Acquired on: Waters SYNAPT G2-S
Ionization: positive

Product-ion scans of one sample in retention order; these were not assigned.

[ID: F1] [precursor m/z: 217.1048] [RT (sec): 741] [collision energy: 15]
mz	INTENSITY
106.0657	75
115.0541	46
120.0800	36
134.0737	44
136.0879	90
149.0970	38
161.0954	44
174.1284	46
177.1850	44
197.0938	100
200.1168	56
217.1036	68

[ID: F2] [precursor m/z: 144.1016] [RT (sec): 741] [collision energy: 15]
mz	INTENSITY
105.9498	32
121.9664	87
144.1045	100

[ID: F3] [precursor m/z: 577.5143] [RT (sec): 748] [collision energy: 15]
mz	INTENSITY
107.0858	39
181.0107	75
266.2567	58
301.0851	25
304.2803	63
308.9011	47
326.1736	27
375.1207	32
453.9665	34
484.3479	32
537.6276	73
577.5145	100

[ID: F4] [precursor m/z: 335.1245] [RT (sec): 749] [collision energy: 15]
mz	INTENSITY
149.0678	53
205.1373	40
237.1414	34
255.1256	28
278.1425	64
296.1466	51
310.1432	30
322.0927	100

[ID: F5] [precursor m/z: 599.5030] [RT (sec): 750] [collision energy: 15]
mz	INTENSITY
134.0681	28
135.0802	12
175.1487	13
242.8446	12
265.2541	28
317.2493	10
339.2875	13
427.7170	18
485.3451	18
491.1321	19
533.9766	15
540.9879	14
545.4990	12
546.7779	10
599.5018	100

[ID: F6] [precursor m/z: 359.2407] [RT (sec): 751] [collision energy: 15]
mz	INTENSITY
101.0568	5
103.0912	9
106.9358	5
111.0764	6
123.9043	7
135.1768	5
147.0732	6
158.1849	5
160.8956	5
185.8853	6
197.9131	7
203.0190	5
211.2100	9
214.7836	8
227.9155	6
229.7732	6
231.7336	5
232.1938	6
235.1656	5
236.2186	6
239.7448	6
239.9415	5
252.2212	5
260.9625	7
265.7649	8
266.2068	7
268.2998	5
269.1485	8
282.8919	16
296.7542	7
310.2031	7
311.3080	6
319.2451	8
350.3160	5
351.7176	5
359.2431	100

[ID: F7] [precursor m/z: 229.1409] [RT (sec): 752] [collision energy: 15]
mz	INTENSITY
114.0903	41
122.0817	39
124.0881	54
140.0813	46
146.0967	63
149.1078	63
160.1107	35
171.0809	100
174.0782	80
174.1001	74
176.1038	52
189.1162	33
189.1532	35
190.0715	41
205.0817	35
218.2114	67
218.7567	43
224.9896	41
226.8739	36
229.1439	80

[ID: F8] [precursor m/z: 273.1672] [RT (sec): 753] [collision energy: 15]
mz	INTENSITY
109.1042	18
116.0596	23
116.9464	22
134.0958	23
148.0895	24
160.0928	33
160.1121	19
162.1273	25
173.0789	18
174.1054	31
184.1107	36
196.1142	22
213.1085	16
231.1251	18
231.1336	23
233.1264	78
246.1092	33
273.1662	100

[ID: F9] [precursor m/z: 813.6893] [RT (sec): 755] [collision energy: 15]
mz	INTENSITY
160.9168	8
319.2617	12
323.2534	7
406.6874	6
417.9382	6
421.3270	9
452.4450	13
488.7288	5
494.3438	8
532.4429	18
533.4098	5
547.3452	7
560.3214	6
561.4706	5
567.3690	6
591.6908	8
595.6101	8
606.4733	8
608.3187	6
630.0383	7
637.9312	11
650.9495	6
653.4697	11
654.8719	7
658.1752	7
673.3343	6
691.3762	5
700.6158	6
715.2565	6
728.4177	6
743.1099	8
768.3284	5
790.2155	9
792.4563	9
799.2795	7
813.6860	100

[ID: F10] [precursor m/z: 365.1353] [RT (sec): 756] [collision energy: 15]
mz	INTENSITY
155.0191	23
221.0844	36
226.2304	62
237.0573	23
250.1096	25
282.1559	34
351.1234	44
365.1309	100

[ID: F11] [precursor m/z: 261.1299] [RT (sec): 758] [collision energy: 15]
mz	INTENSITY
149.1078	73
164.0585	57
164.0660	59
172.1102	100
173.1373	73
202.0119	38
203.1207	57
204.1349	68
216.1761	43
217.1825	62
218.1903	46
248.1008	70
261.1322	43

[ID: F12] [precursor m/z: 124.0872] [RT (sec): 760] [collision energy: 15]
mz	INTENSITY
100.3217	22
101.1843	15
102.0664	25
124.0889	100

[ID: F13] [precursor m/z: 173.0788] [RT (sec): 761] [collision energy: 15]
mz	INTENSITY
100.9445	32
108.8925	45
117.0710	50
131.0590	64
134.0730	95
140.0502	73
141.0537	45
142.0775	43
145.0746	100
145.9713	32
150.1022	50
157.0763	45
159.0880	43
159.1058	66

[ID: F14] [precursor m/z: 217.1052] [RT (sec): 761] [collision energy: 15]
mz	INTENSITY
105.9962	28
115.0541	37
132.0680	30
133.0532	38
133.0760	43
149.0801	28
172.1098	45
188.1176	36
203.0681	30
217.1072	100

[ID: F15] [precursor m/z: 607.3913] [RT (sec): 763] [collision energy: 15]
mz	INTENSITY
200.8624	20
205.1129	20
222.0883	27
232.0616	22
251.0493	23
276.1991	20
281.0521	34
298.9052	29
318.2395	21
321.1430	21
327.0761	57
338.0653	30
355.0655	61
366.0186	22
376.8758	24
378.7261	24
383.1424	78
428.1375	23
439.2020	50
440.2065	34
468.2231	20
495.2601	98
495.2699	42
495.2802	33
496.2648	56
497.8116	47
500.5392	22
513.9112	24
515.1161	24
536.4395	23
547.2252	24
551.3279	100
552.3318	39
556.2783	20
565.2751	23
569.0115	37

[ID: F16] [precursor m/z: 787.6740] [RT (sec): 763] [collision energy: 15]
mz	INTENSITY
124.0861	9
162.0611	4
207.2155	10
255.9732	14
256.9600	6
317.7620	4
321.6522	5
376.9709	4
395.2805	4
426.6724	6
436.0191	8
468.5643	8
501.4710	4
511.0852	6
517.4178	6
521.9680	6
531.4189	5
537.4861	4
557.5521	6
565.5120	4
584.6542	6
586.2457	5
586.4354	6
609.6773	4
656.9755	5
691.3502	9
691.5054	10
692.6783	6
723.5719	8
748.5623	5
761.8779	6
769.0582	5
773.0800	9
775.0367	4
785.7458	5
787.6749	100

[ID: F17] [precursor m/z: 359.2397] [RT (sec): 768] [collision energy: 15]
mz	INTENSITY
106.8935	8
118.0901	8
147.1436	18
153.9935	9
162.8837	8
174.0823	12
184.8467	12
215.2730	10
218.2325	8
222.8003	15
227.1294	9
229.2634	9
231.8491	11
233.2149	19
242.1293	10
247.1892	13
253.7644	8
255.8682	11
266.8238	10
273.2343	9
280.8520	9
282.0651	10
284.7290	10
290.9696	15
303.7005	10
309.1296	47
315.1581	10
315.8406	12
321.7933	8
329.9480	13
336.2631	19
340.0922	11
346.7222	9
354.7811	12
359.2367	100
359.2444	79

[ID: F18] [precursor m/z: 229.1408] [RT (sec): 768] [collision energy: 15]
mz	INTENSITY
106.0615	29
107.0586	26
107.0835	30
119.0875	26
124.0868	34
129.0653	100
131.0716	33
132.0642	37
134.1125	20
147.1022	27
155.0862	54
160.1090	25
170.0827	38
175.1328	26
185.0844	30
186.1008	20
189.1172	39
190.0938	34
205.8719	29
213.1083	21
214.1060	20
226.8092	20
229.1381	73
229.1439	32

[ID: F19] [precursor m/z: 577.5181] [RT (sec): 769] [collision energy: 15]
mz	INTENSITY
109.1030	22
112.8947	16
165.0782	25
255.0215	24
260.1051	24
265.2532	18
266.2583	19
357.0720	34
377.1956	21
421.4231	31
475.5295	35
484.4163	19
490.0853	22
496.2515	18
529.9727	48
539.6379	18
547.3196	25
551.6569	31
569.8351	19
577.5159	100

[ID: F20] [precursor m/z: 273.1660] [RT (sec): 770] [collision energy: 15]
mz	INTENSITY
118.0624	64
131.0841	96
145.0655	44
148.1138	40
153.0863	52
172.0839	69
174.1178	52
175.7862	35
179.9939	84
199.1328	42
203.1485	47
236.1227	40
244.1072	62
248.1807	99
249.0912	40
251.7874	42
262.0794	54
264.7351	69
264.7505	37
271.1035	62
273.1667	100

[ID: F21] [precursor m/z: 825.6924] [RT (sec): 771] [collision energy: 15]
mz	INTENSITY
118.1046	17
169.8604	9
227.1998	10
299.2626	16
313.2730	8
414.4071	9
428.0037	6
430.9001	11
435.7953	18
446.3578	15
463.2197	18
480.1051	7
484.1553	7
516.1027	13
521.4561	15
522.4479	9
565.5170	10
580.3371	12
597.4868	7
604.7065	12
622.3431	9
659.4366	10
704.0128	7
707.0989	7
715.8716	12
717.5620	15
718.1801	7
737.3148	8
755.9528	10
756.8185	7
777.4724	10
779.9470	8
809.8135	9
818.1280	7
825.6826	100
825.7028	67

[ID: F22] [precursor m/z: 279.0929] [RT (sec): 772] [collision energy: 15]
mz	INTENSITY
105.0668	18
117.0561	24
120.0822	24
129.0693	17
132.0808	13
134.0992	44
145.0192	15
147.1006	15
161.0476	15
161.0981	37
171.0333	15
171.1190	21
172.0375	11
173.1636	15
174.0534	18
199.0925	21
201.0429	74
201.0482	65
202.0432	27
202.0507	78
217.2627	27
219.0553	36
233.0950	11
240.1210	29
250.1160	18
260.8886	21
279.0941	100

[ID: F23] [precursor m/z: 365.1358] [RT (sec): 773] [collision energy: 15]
mz	INTENSITY
113.0030	100
119.0863	53
229.1323	50
243.0984	53
296.9203	50
309.2012	90
323.1461	73
324.1649	90
365.1368	62

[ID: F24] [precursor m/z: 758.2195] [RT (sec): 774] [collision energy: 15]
mz	INTENSITY
207.0273	13
210.7730	15
281.0504	100
281.8932	12
283.0466	18
326.9650	11
327.1820	17
341.0174	50
355.0696	26
357.3086	14
363.7122	16
364.1468	17
374.2429	12
381.4147	13
432.8283	15
473.2350	17
503.1076	18
504.1082	12
509.9692	12
521.6435	12
537.2564	22
554.6760	20
573.1966	16
578.7255	12
594.2717	19
610.2087	23
670.6080	13
687.5992	13
693.6758	14
714.0063	17
716.5557	12
728.0042	15
742.7829	24
743.0580	13
749.4291	14
758.2098	19

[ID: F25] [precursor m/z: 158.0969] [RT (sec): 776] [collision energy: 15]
mz	INTENSITY
117.0435	29
117.0600	37
130.0649	37
143.0729	24
144.0671	34
158.0944	100

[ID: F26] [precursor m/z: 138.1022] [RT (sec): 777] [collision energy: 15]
mz	INTENSITY
105.0716	71
138.1042	100

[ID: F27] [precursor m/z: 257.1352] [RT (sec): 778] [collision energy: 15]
mz	INTENSITY
101.1259	19
131.0746	16
144.0780	15
147.0914	29
175.0813	42
176.1081	16
184.1082	20
186.0869	21
188.1475	19
197.1121	16
199.1055	24
201.1388	26
202.0941	40
211.0529	32
216.1510	20
217.0942	16
220.1063	17
239.1464	36
257.1368	100

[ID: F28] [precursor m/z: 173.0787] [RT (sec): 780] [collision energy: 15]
mz	INTENSITY
117.0579	70
118.0622	50
130.0526	61
134.0078	50
136.1033	36
142.9968	74
144.0807	43
145.0914	43
145.0984	63
147.0942	46
150.1048	52
156.0826	80
158.0991	50
160.0733	70
162.0503	52
173.0793	100

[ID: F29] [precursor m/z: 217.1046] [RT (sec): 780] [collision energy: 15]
mz	INTENSITY
107.0722	34
120.0870	33
121.0736	31
128.0590	26
134.0724	20
136.0985	27
139.0951	40
142.0640	23
150.1021	27
150.1154	30
158.0978	100
160.0844	27
162.1271	21
177.0694	26
178.1361	27
191.0820	33
217.1015	77
217.1078	62

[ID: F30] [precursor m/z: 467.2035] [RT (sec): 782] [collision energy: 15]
mz	INTENSITY
111.9642	12
127.8339	15
130.9260	7
132.0426	10
145.9197	9
157.9101	10
179.0658	11
197.0154	8
198.9615	18
198.9678	13
242.9538	8
251.0679	20
273.0069	8
278.8663	8
298.1382	8
310.0717	8
311.0894	29
315.0009	7
317.7055	11
329.1774	10
331.3042	10
332.8046	9
333.3404	10
335.3556	9
340.8909	9
346.1634	7
355.0862	15
370.7086	11
372.0804	12
380.2257	10
388.7540	9
389.3261	12
447.9275	11
453.2950	10
456.1667	12
467.2032	100
